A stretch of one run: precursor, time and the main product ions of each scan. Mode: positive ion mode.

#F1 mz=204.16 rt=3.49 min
59.990:13 | 85.993:6 | 88.995:8 | 105.054:6 | 106.902:20 | 112.911:9 | 121.081:8 | 133.090:5 | 135.058:7 | 136.149:10 | 140.152:12 | 144.961:73 | 148.040:15 | 158.083:100 | 159.044:7 | 176.069:96 | 180.915:73 | 186.086:67 | 189.129:30 | 190.164:8 | 192.193:60 | 198.822:25

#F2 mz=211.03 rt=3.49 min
69.966:21 | 81.009:19 | 86.033:22 | 94.982:22 | 109.028:9 | 115.044:5 | 124.908:6 | 127.015:11 | 132.855:14 | 141.023:6 | 154.994:76 | 160.821:12 | 164.954:7 | 169.194:13 | 181.041:4 | 183.017:100 | 193.030:15 | 194.209:50 | 195.951:13 | 198.840:15 | 201.005:9

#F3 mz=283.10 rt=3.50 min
133.043:5 | 136.881:7 | 153.025:7 | 171.034:8 | 188.910:5 | 205.043:11 | 219.165:9 | 224.779:10 | 239.068:5 | 241.154:7 | 246.903:10 | 247.901:9 | 251.166:5 | 253.181:7 | 254.848:14 | 261.741:8 | 262.725:9 | 265.159:100 | 274.117:15 | 274.809:18 | 278.972:9 | 280.063:9

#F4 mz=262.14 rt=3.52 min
85.946:10 | 86.956:16 | 114.071:9 | 132.063:26 | 133.082:14 | 149.061:10 | 174.126:10 | 180.995:16 | 187.169:10 | 201.886:23 | 203.207:17 | 204.161:22 | 206.077:10 | 216.108:20 | 240.108:13 | 244.140:100 | 245.189:21 | 247.267:26 | 250.110:14 | 252.828:25 | 253.862:26 | 255.082:14

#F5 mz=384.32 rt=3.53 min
204.103:19 | 270.234:24 | 270.909:69 | 303.811:24 | 316.741:22 | 317.867:42 | 333.792:37 | 354.966:43 | 355.721:28 | 357.039:18 | 359.806:28 | 360.820:28 | 361.898:48 | 364.903:28 | 366.224:100 | 367.338:40 | 368.294:18 | 371.189:18 | 372.098:17 | 375.170:29 | 375.967:30 | 378.309:21

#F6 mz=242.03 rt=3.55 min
192.841:4 | 196.165:7 | 206.033:11 | 212.089:7 | 217.143:8 | 218.973:90 | 219.923:13 | 224.026:19 | 229.992:24 | 233.057:12 | 235.238:5 | 237.807:100

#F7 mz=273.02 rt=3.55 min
170.808:5 | 173.055:6 | 174.898:6 | 191.893:6 | 192.773:6 | 199.176:5 | 215.075:19 | 217.070:5 | 224.793:8 | 227.029:5 | 228.048:6 | 229.238:14 | 237.134:5 | 241.160:13 | 244.190:5 | 244.902:18 | 249.869:15 | 255.096:100 | 257.263:15 | 258.292:9 | 263.889:47 | 267.163:6

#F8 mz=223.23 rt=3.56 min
81.083:9 | 107.129:9 | 111.125:15 | 119.072:7 | 120.085:10 | 125.052:15 | 139.079:10 | 144.947:11 | 149.007:14 | 152.966:6 | 161.201:16 | 162.957:35 | 167.125:6 | 177.038:76 | 187.159:15 | 195.168:26 | 195.993:12 | 199.818:44 | 203.021:16 | 205.071:100 | 206.207:8 | 210.999:12

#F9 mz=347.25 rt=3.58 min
244.117:16 | 257.176:4 | 269.336:6 | 270.118:7 | 279.090:8 | 288.085:100 | 289.263:9 | 314.074:28 | 315.135:4 | 317.100:27 | 329.052:5 | 332.052:13

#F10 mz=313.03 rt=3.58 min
137.016:80 | 148.856:40 | 204.858:100 | 218.766:11 | 238.266:11 | 254.255:22 | 255.237:26 | 256.194:10 | 277.206:10 | 281.151:23 | 288.961:12 | 289.793:56 | 291.165:33 | 291.944:10 | 294.367:32 | 295.143:38 | 297.991:36 | 298.797:55 | 300.832:14 | 302.996:15 | 304.334:72 | 307.314:14

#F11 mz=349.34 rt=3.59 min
187.104:17 | 246.289:16 | 270.985:13 | 283.309:15 | 288.251:14 | 290.286:61 | 291.318:26 | 292.221:16 | 304.085:12 | 316.032:26 | 317.039:25 | 317.951:14 | 319.243:22 | 320.384:32 | 325.683:11 | 331.146:59 | 333.374:19 | 334.263:11 | 338.171:14 | 339.928:100 | 341.049:31 | 343.404:12

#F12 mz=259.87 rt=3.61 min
83.982:20 | 105.131:20 | 129.153:56 | 147.129:88 | 173.143:21 | 187.214:21 | 200.224:33 | 213.238:19 | 217.211:17 | 222.951:31 | 228.102:29 | 230.753:32 | 231.905:27 | 233.159:16 | 241.194:100 | 242.172:54 | 243.168:50 | 243.975:16 | 244.766:26 | 246.845:24 | 250.819:35 | 258.251:17

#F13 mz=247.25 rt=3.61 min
86.054:5 | 117.980:22 | 147.068:5 | 147.988:7 | 149.172:4 | 159.120:5 | 173.174:7 | 177.111:6 | 187.106:8 | 191.073:9 | 201.170:28 | 203.186:100 | 211.264:9 | 214.833:4 | 219.078:14 | 229.152:58 | 230.174:11

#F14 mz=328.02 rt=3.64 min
196.991:77 | 211.007:50 | 215.063:100 | 229.203:93 | 241.076:24 | 247.099:55 | 251.032:33 | 263.742:22 | 269.865:38 | 279.140:66 | 288.116:23 | 289.278:29 | 295.319:39 | 296.161:21 | 304.800:54 | 306.023:60 | 310.240:78 | 312.075:32 | 313.933:22 | 316.208:20 | 317.765:55 | 321.930:35

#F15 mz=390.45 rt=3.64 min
204.137:15 | 229.237:13 | 259.165:14 | 323.940:27 | 327.146:11 | 345.094:12 | 346.239:17 | 349.015:20 | 351.120:14 | 352.065:100 | 353.034:15 | 354.040:21 | 358.424:15 | 359.379:12 | 367.425:27 | 368.162:41 | 372.084:19 | 373.166:27 | 375.094:30 | 380.720:56 | 381.443:31 | 382.055:19

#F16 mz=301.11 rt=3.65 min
187.023:12 | 187.934:8 | 203.173:11 | 213.135:25 | 234.914:18 | 237.166:12 | 239.299:17 | 240.773:11 | 244.085:16 | 247.102:12 | 255.144:23 | 258.222:9 | 262.144:19 | 265.080:12 | 273.028:56 | 277.984:13 | 279.031:23 | 279.926:10 | 283.198:95 | 290.254:14 | 291.904:100 | 292.927:29

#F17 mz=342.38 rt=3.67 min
115.988:49 | 132.069:9 | 199.090:6 | 209.102:10 | 210.164:15 | 211.018:36 | 226.943:100 | 229.166:46 | 270.246:11 | 274.152:7 | 275.131:9 | 276.251:9 | 289.173:9 | 298.181:9 | 311.676:7 | 313.702:20 | 317.868:7 | 320.320:6 | 320.961:8 | 324.335:27 | 330.105:16 | 335.878:7

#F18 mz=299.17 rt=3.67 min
137.072:34 | 189.244:6 | 222.115:18 | 233.036:7 | 237.142:7 | 242.157:6 | 253.198:22 | 255.193:7 | 261.931:8 | 263.287:16 | 267.196:15 | 267.972:8 | 270.269:10 | 271.021:6 | 276.808:18 | 281.094:33 | 281.790:6 | 287.125:10 | 288.281:6 | 289.871:100 | 290.767:11 | 293.221:7

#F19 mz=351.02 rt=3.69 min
235.876:7 | 270.060:16 | 275.181:16 | 284.991:17 | 293.300:26 | 294.149:9 | 295.097:17 | 300.974:11 | 315.265:100 | 328.077:19 | 328.714:15 | 329.357:8 | 332.039:16 | 332.984:47 | 333.864:10 | 334.978:15 | 335.994:13 | 340.733:8 | 341.927:62 | 342.743:18 | 343.404:6 | 344.796:10

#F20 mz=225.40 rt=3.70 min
80.974:43 | 95.027:98 | 107.042:9 | 109.074:29 | 111.089:11 | 123.131:11 | 125.053:14 | 137.111:17 | 147.104:20 | 151.119:21 | 154.918:34 | 157.057:9 | 165.023:10 | 169.026:68 | 179.040:23 | 186.980:9 | 189.156:17 | 193.149:19 | 197.052:28 | 207.128:100 | 220.189:11 | 222.131:14

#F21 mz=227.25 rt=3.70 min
81.073:25 | 93.026:11 | 94.988:36 | 96.979:19 | 107.034:17 | 109.036:27 | 121.021:34 | 135.089:60 | 149.171:23 | 151.030:8 | 163.102:9 | 169.920:8 | 171.071:8 | 177.028:10 | 191.219:93 | 195.041:13 | 204.089:16 | 209.231:100 | 210.111:13 | 210.962:9 | 216.150:9 | 218.774:8

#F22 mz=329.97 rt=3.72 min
136.065:13 | 153.078:12 | 171.110:19 | 186.994:22 | 198.938:100 | 213.167:36 | 217.137:19 | 222.207:13 | 257.005:10 | 262.274:10 | 283.970:15 | 297.056:19 | 298.034:40 | 299.328:15 | 301.929:13 | 307.876:31 | 310.753:19 | 312.352:37 | 315.327:23 | 317.976:12 | 320.821:57 | 321.771:16

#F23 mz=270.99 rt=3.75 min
120.957:19 | 123.119:9 | 144.080:10 | 157.098:11 | 171.095:10 | 201.116:10 | 212.757:20 | 221.230:11 | 226.814:15 | 227.772:17 | 229.181:25 | 231.860:9 | 239.093:25 | 242.758:19 | 244.999:13 | 252.047:18 | 253.122:100 | 254.287:17 | 255.739:30 | 256.780:53 | 260.783:27 | 261.944:27

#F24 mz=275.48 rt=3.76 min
91.020:18 | 105.061:46 | 119.068:36 | 131.008:19 | 132.970:47 | 145.013:68 | 145.967:19 | 147.021:55 | 157.129:20 | 159.095:95 | 161.167:66 | 171.082:22 | 173.133:73 | 197.021:22 | 201.229:17 | 215.155:30 | 229.277:46 | 233.063:21 | 247.139:22 | 257.134:100 | 258.134:18 | 269.922:17

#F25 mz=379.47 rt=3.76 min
217.111:11 | 298.288:5 | 347.080:100 | 348.133:13 | 361.077:23 | 362.082:12 | 370.019:12 | 371.002:9 | 374.050:7

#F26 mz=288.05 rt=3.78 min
112.021:15 | 114.008:13 | 121.044:6 | 132.099:6 | 156.938:6 | 170.938:8 | 174.140:100 | 189.787:8 | 199.051:8 | 204.136:11 | 228.100:11 | 229.267:8 | 237.833:8 | 251.088:10 | 253.045:8 | 256.276:12 | 260.284:10 | 265.971:10 | 267.037:8 | 270.072:16 | 271.116:14 | 279.182:21

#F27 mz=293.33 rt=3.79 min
86.103:4 | 180.172:13 | 189.003:5 | 227.128:5 | 228.906:6 | 235.098:12 | 237.076:4 | 239.234:5 | 247.207:4 | 256.770:6 | 261.049:11 | 268.860:7 | 269.933:6 | 271.325:7 | 275.136:100 | 275.975:5 | 277.836:5 | 283.878:17

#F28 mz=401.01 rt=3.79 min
241.961:7 | 253.054:6 | 270.049:11 | 276.122:7 | 284.079:6 | 286.850:18 | 288.239:27 | 304.080:12 | 304.773:50 | 317.231:4 | 320.173:9 | 325.275:7 | 328.745:6 | 357.956:5 | 359.057:4 | 377.650:100 | 378.659:9 | 383.071:34 | 384.073:10 | 391.300:16 | 391.943:30 | 392.776:7

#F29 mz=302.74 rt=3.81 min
101.952:9 | 130.022:23 | 131.936:11 | 143.042:10 | 144.026:23 | 147.969:23 | 170.960:67 | 189.240:9 | 198.952:7 | 200.045:9 | 213.237:9 | 214.126:9 | 243.205:20 | 244.206:15 | 257.278:19 | 272.315:8 | 273.742:11 | 284.067:24 | 285.192:100 | 288.227:19 | 292.961:8 | 293.914:11

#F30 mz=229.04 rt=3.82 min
69.890:7 | 104.907:5 | 115.932:16 | 134.997:100 | 150.926:32 | 152.086:7 | 198.932:8 | 201.167:14 | 206.888:14 | 211.250:27 | 222.830:11

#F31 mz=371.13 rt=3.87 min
259.135:11 | 292.084:6 | 309.929:5 | 310.700:8 | 328.175:9 | 328.991:19 | 340.959:12 | 342.136:5 | 342.894:9 | 348.172:12 | 349.137:10 | 352.222:6 | 353.182:100 | 354.293:7 | 355.086:6 | 356.161:8 | 356.965:8 | 361.854:16 | 362.943:6 | 364.759:11 | 367.718:28 | 368.821:57

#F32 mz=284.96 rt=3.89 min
125.055:15 | 177.010:17 | 196.999:23 | 209.031:26 | 223.127:35 | 227.118:15 | 229.280:18 | 234.946:25 | 239.162:50 | 242.090:33 | 247.849:40 | 253.318:17 | 255.059:45 | 261.131:15 | 267.012:66 | 267.887:21 | 269.839:25 | 270.811:57 | 272.982:21 | 275.064:32 | 276.020:100 | 277.860:15

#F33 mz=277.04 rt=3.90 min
120.893:11 | 136.074:55 | 148.055:5 | 149.063:7 | 161.167:7 | 166.132:33 | 171.066:7 | 176.891:11 | 189.087:18 | 217.007:8 | 220.966:7 | 225.069:7 | 231.180:100 | 234.883:26 | 241.296:5 | 245.276:7 | 249.051:99 | 253.834:23 | 256.300:7 | 259.114:89 | 261.925:9 | 262.747:14

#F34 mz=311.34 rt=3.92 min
177.139:13 | 197.997:8 | 199.136:9 | 228.785:9 | 229.788:15 | 246.144:7 | 265.117:9 | 266.035:9 | 268.261:8 | 274.993:38 | 279.228:26 | 283.197:7 | 287.107:29 | 288.029:73 | 293.066:100 | 294.077:14 | 296.180:8 | 299.336:7 | 302.166:19 | 304.151:7 | 305.164:13 | 305.783:8

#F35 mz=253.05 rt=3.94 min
108.875:4 | 125.121:12 | 135.034:4 | 147.117:7 | 161.102:9 | 170.822:4 | 181.016:4 | 192.917:5 | 195.064:12 | 197.121:4 | 203.874:5 | 207.230:6 | 217.230:47 | 225.148:72 | 235.219:100 | 253.052:5

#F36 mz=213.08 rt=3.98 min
105.131:10 | 129.109:8 | 132.991:22 | 135.019:16 | 143.184:13 | 153.078:4 | 157.028:13 | 163.113:16 | 167.150:9 | 168.219:11 | 177.024:12 | 180.846:29 | 184.952:45 | 192.807:7 | 195.018:100 | 196.218:9 | 198.120:6 | 198.860:6 | 200.963:11 | 204.821:9

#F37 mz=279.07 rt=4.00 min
86.002:16 | 120.113:100 | 149.050:20 | 166.075:20 | 233.021:26 | 247.280:9 | 255.849:5 | 257.040:5 | 260.998:26 | 263.714:11 | 264.815:13 | 270.231:9

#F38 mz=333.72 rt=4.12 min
174.018:100 | 185.060:5 | 200.901:11 | 201.898:9 | 221.265:4 | 255.295:5 | 272.172:4 | 275.321:12 | 281.141:7 | 287.016:5 | 288.160:5 | 298.843:7 | 301.299:13 | 310.994:12 | 312.084:12 | 315.130:20 | 316.164:15 | 318.879:7 | 325.381:13 | 328.268:7 | 328.995:5

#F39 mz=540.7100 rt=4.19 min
323.993:21 | 366.838:23 | 378.355:40 | 386.022:21 | 404.080:32 | 408.934:21 | 423.757:23 | 426.991:27 | 451.459:30 | 455.289:23 | 465.970:29 | 483.007:21 | 486.683:41 | 494.010:21 | 496.223:93 | 504.030:21 | 505.047:88 | 511.984:35 | 518.833:22 | 522.159:100 | 523.386:64 | 531.615:32

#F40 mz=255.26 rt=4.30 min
120.940:5 | 127.030:5 | 166.072:5 | 181.904:6 | 187.137:4 | 191.237:7 | 201.111:7 | 209.244:5 | 211.065:5 | 213.115:6 | 222.930:4 | 224.196:9 | 227.187:28 | 232.777:7 | 236.995:100 | 247.718:6 | 251.778:5

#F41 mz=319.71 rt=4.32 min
220.982:8 | 233.157:5 | 242.302:5 | 245.106:5 | 252.248:7 | 268.236:5 | 273.746:4 | 280.933:7 | 282.789:4 | 284.097:7 | 288.318:12 | 289.230:11 | 291.338:7 | 298.178:6 | 301.160:100 | 302.297:23 | 304.146:11 | 307.979:5 | 311.195:9 | 311.860:4

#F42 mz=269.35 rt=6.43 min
94.990:13 | 100.948:14 | 121.007:34 | 135.986:9 | 159.190:22 | 165.057:9 | 177.036:14 | 182.045:36 | 183.989:14 | 210.179:25 | 213.086:7 | 219.266:26 | 227.261:70 | 233.181:26 | 236.280:28 | 237.118:15 | 239.164:33 | 240.811:9 | 250.863:100 | 252.184:44 | 260.328:38 | 266.847:8

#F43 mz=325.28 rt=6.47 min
135.119:11 | 159.065:8 | 172.913:7 | 177.176:17 | 201.185:10 | 211.041:32 | 211.986:13 | 226.032:11 | 227.067:6 | 259.193:6 | 260.740:22 | 265.097:12 | 274.991:69 | 279.054:6 | 286.214:19 | 287.189:5 | 289.220:19 | 293.752:61 | 297.314:26 | 298.333:8 | 307.159:100 | 316.018:52

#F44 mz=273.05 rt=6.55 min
104.965:5 | 130.043:7 | 132.046:7 | 173.171:7 | 189.169:7 | 193.174:10 | 199.059:10 | 203.042:11 | 211.229:4 | 215.206:17 | 224.100:6 | 226.873:14 | 228.192:6 | 231.146:5 | 235.197:11 | 236.060:7 | 241.264:9 | 245.231:5 | 249.733:16 | 250.820:6 | 255.191:100 | 261.310:9

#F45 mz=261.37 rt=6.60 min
84.879:30 | 96.984:7 | 112.918:20 | 115.001:12 | 147.145:71 | 149.063:19 | 161.161:10 | 168.970:9 | 173.001:7 | 177.189:11 | 183.035:6 | 185.141:10 | 187.046:35 | 199.117:8 | 201.246:20 | 203.216:13 | 205.048:25 | 219.063:13 | 225.165:28 | 232.969:6 | 243.146:100 | 246.255:6

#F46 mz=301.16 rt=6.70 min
130.118:12 | 164.872:15 | 177.076:13 | 188.148:13 | 197.255:13 | 203.046:12 | 205.163:14 | 212.799:12 | 215.257:12 | 227.046:44 | 238.905:36 | 245.192:14 | 252.272:13 | 255.101:29 | 257.093:21 | 259.260:13 | 264.985:15 | 277.949:24 | 283.135:100 | 284.284:18 | 291.809:26 | 292.678:19

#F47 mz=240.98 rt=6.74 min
95.110:12 | 126.856:11 | 134.883:7 | 155.064:13 | 161.211:12 | 191.120:10 | 195.054:15 | 200.041:9 | 205.027:6 | 209.248:10 | 212.078:14 | 213.215:72 | 223.134:100 | 226.172:30 | 228.953:17 | 232.782:11

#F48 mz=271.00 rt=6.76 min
88.902:15 | 118.950:10 | 143.179:8 | 156.187:13 | 173.038:7 | 184.069:10 | 189.239:9 | 211.061:7 | 213.153:9 | 215.175:26 | 215.919:11 | 221.761:18 | 229.168:45 | 232.910:8 | 235.264:20 | 235.887:32 | 238.890:12 | 243.201:17 | 253.174:100 | 254.304:18 | 256.726:51 | 260.816:7

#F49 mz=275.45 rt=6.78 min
105.051:23 | 119.005:33 | 131.108:21 | 133.084:55 | 145.016:53 | 146.995:47 | 157.040:20 | 159.017:100 | 161.083:46 | 171.161:22 | 173.151:81 | 175.016:18 | 183.050:31 | 187.050:19 | 197.125:25 | 211.245:22 | 215.255:14 | 218.794:13 | 229.237:42 | 239.294:42 | 247.259:14 | 257.273:94

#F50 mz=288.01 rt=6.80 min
93.946:25 | 111.040:12 | 119.995:25 | 129.973:32 | 147.099:19 | 174.157:65 | 175.124:38 | 176.042:43 | 177.105:46 | 178.224:45 | 181.208:13 | 184.957:29 | 200.162:20 | 203.236:82 | 211.169:19 | 241.984:43 | 246.158:12 | 265.239:12 | 269.075:22 | 270.212:100 | 274.014:20 | 279.231:32

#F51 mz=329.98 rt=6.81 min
107.125:14 | 129.061:18 | 159.950:15 | 166.116:16 | 195.191:24 | 199.097:35 | 226.917:11 | 229.919:36 | 241.122:12 | 262.274:12 | 273.240:18 | 284.329:35 | 286.243:20 | 292.269:29 | 298.109:28 | 300.685:37 | 301.916:22 | 306.757:10 | 311.329:34 | 312.129:100 | 320.979:96 | 323.873:73

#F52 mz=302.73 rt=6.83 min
109.142:8 | 127.051:26 | 143.877:12 | 147.112:11 | 161.150:15 | 171.095:35 | 173.207:7 | 189.021:8 | 209.005:46 | 214.914:17 | 217.254:16 | 225.106:8 | 226.828:16 | 231.090:10 | 242.241:9 | 246.854:25 | 256.276:12 | 266.995:47 | 273.908:12 | 284.256:35 | 285.215:100 | 287.172:13

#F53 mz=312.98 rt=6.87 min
91.048:6 | 121.012:6 | 136.963:4 | 149.056:52 | 177.142:9 | 204.176:8 | 204.861:100 | 242.757:5 | 257.127:9 | 262.784:5 | 275.259:7 | 276.735:6 | 289.273:6 | 291.845:9 | 294.307:8 | 295.196:14 | 303.806:6

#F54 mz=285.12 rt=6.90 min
177.103:11 | 223.019:6 | 235.144:12 | 253.056:23 | 267.026:47 | 269.206:6 | 270.054:9 | 270.720:100

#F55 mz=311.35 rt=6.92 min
121.119:6 | 131.162:7 | 146.169:8 | 177.025:22 | 183.137:12 | 185.048:6 | 193.095:6 | 235.027:6 | 241.228:13 | 252.310:9 | 254.902:25 | 256.195:42 | 256.939:16 | 275.287:100 | 276.774:6 | 279.243:13 | 281.915:8 | 283.001:7 | 287.803:6 | 293.135:30 | 294.257:18 | 296.308:8

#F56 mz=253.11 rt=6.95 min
125.035:5 | 152.927:9 | 175.150:5 | 179.143:8 | 195.105:20 | 197.027:9 | 217.229:42 | 220.982:5 | 225.169:57 | 235.094:100

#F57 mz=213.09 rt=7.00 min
80.963:26 | 85.953:5 | 92.914:8 | 94.917:10 | 97.032:5 | 107.128:14 | 141.002:4 | 143.043:15 | 150.922:9 | 153.143:9 | 157.146:30 | 170.147:4 | 171.041:7 | 180.904:38 | 185.196:56 | 195.108:100 | 197.877:9 | 199.914:5 | 207.110:4

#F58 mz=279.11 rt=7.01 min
85.977:11 | 120.017:24 | 149.096:14 | 166.185:20 | 204.789:100 | 233.096:6 | 261.162:13

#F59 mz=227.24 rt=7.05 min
80.990:16 | 82.922:9 | 93.005:10 | 95.003:31 | 97.102:15 | 100.943:7 | 107.037:10 | 109.023:20 | 110.971:11 | 112.972:5 | 121.042:16 | 123.026:7 | 124.937:7 | 135.078:60 | 139.010:10 | 149.132:20 | 153.091:6 | 177.024:10 | 186.228:10 | 195.008:7 | 196.876:10 | 209.243:100

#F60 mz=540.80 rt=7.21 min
312.120:38 | 379.395:32 | 381.142:45 | 439.833:33 | 452.111:90 | 460.164:42 | 477.389:36 | 478.554:34 | 495.659:33 | 498.655:59 | 504.819:49 | 505.841:51 | 507.307:60 | 509.198:54 | 512.821:57 | 519.786:47 | 521.122:34 | 522.636:100 | 523.577:32 | 525.584:66 | 530.935:74 | 531.675:84

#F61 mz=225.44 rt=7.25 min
81.053:25 | 84.962:17 | 95.018:82 | 104.971:15 | 108.954:33 | 111.006:11 | 113.071:16 | 123.002:16 | 137.102:16 | 147.118:12 | 150.975:23 | 154.971:55 | 165.147:11 | 167.045:20 | 169.105:84 | 179.132:19 | 182.160:11 | 183.123:11 | 189.029:37 | 193.111:23 | 197.170:12 | 207.111:100

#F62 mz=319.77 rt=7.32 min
121.934:8 | 160.119:9 | 174.809:13 | 177.213:11 | 205.232:9 | 214.883:10 | 230.091:10 | 233.850:12 | 243.742:9 | 258.172:9 | 261.230:20 | 263.296:6 | 275.051:5 | 278.079:5 | 281.122:7 | 282.048:21 | 287.238:23 | 288.108:9 | 301.160:100 | 302.106:40 | 306.796:12 | 314.255:24

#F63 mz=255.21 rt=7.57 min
122.895:7 | 130.133:32 | 135.069:7 | 154.833:6 | 159.173:4 | 164.198:5 | 171.128:4 | 177.104:4 | 180.925:7 | 191.105:10 | 201.171:16 | 203.199:4 | 209.154:4 | 212.894:7 | 215.157:10 | 219.208:26 | 224.197:17 | 225.791:8 | 227.194:87 | 231.773:13 | 237.151:100 | 240.063:11

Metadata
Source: Okeania plumata
MS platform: LTQ Advantage Max spectrometer
Material: cyanobacteria
Method: LTQ Advantage Max
Dataset: Cyanobacteria, Okeania plumata
Repository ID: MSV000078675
